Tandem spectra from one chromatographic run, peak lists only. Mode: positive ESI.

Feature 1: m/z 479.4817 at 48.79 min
strong (>30%): 109.150 137.161 153.185 436.655 443.659 444.654
medium (5-30%): 97.135 138.161 140.016 154.132 166.200 180.203 417.700 418.729 419.671 422.667 423.689 434.662 463.659

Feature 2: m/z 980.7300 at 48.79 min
strong (>30%): 227.200 255.232 283.263
medium (5-30%): 309.279
weak (<5%): 99.044 111.044 133.086 155.070

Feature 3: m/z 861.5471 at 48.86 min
strong (>30%): 601.836 843.875
medium (5-30%): 519.719 537.729 605.512 625.647 676.923 699.984 730.809 748.882 750.042 776.882 803.952 828.936 830.032 842.878 844.830
weak (<5%): 313.363 715.597 785.926 801.967 826.921

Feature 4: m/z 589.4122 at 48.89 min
strong (>30%): 533.500
medium (5-30%): 544.589 571.716
weak (<5%): 265.319 531.755 570.772

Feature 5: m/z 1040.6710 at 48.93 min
strong (>30%): 1022.955
medium (5-30%): 536.819 554.680 860.880 878.763
weak (<5%): 518.804 698.850 716.857 928.997

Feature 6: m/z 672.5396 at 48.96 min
strong (>30%): 654.746
medium (5-30%): 492.654 510.723 560.602 655.724
weak (<5%): 614.704 616.703 636.896 640.771

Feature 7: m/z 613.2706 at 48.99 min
strong (>30%): 239.263 596.270
medium (5-30%): 340.090 594.663
weak (<5%): 357.233 358.293 557.631

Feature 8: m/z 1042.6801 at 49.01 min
strong (>30%): 1024.960
medium (5-30%): 537.879 538.783 556.803 862.857 880.901 951.982 1025.968
weak (<5%): 700.737 717.873 718.897 744.716 775.697 777.542 821.093 855.029 931.144 934.041 950.909 966.302 994.282 1026.618

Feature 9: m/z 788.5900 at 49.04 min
strong (>30%): 603.726
medium (5-30%): 184.113 601.765 602.782 730.768 770.930
weak (<5%): 604.618

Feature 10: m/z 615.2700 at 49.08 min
strong (>30%): 598.238
medium (5-30%): 239.289 342.109 596.833
weak (<5%): 240.300 340.055 502.593 503.451 516.542 559.660

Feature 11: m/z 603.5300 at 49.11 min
strong (>30%): 339.415 340.383 346.395 545.660 585.702
medium (5-30%): 149.122 271.307 313.382 314.343 341.388 345.381 419.672 528.688 529.685 543.776 546.943 547.556 557.796 566.778 567.850 584.840 586.728

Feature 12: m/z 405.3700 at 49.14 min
strong (>30%): 294.114
medium (5-30%): 137.156 167.182 251.307 359.797 386.751 388.731
weak (<5%): 127.075 135.178 139.165 149.163 180.859 295.095 296.758 335.663 350.304

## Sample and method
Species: Homo sapiens
Acquired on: LTQ Orbitrap Velos
Preparation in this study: MPLEx chloroform/methanol extraction of cell monolayers; lipid (organic) phase analysed by LC-MS/MS on an LTQ Orbitrap Velos, positive mode, HSS T3 column.
Material: primary human airway epithelial cells
Time: 36 h
Treatment: mock infection
Method: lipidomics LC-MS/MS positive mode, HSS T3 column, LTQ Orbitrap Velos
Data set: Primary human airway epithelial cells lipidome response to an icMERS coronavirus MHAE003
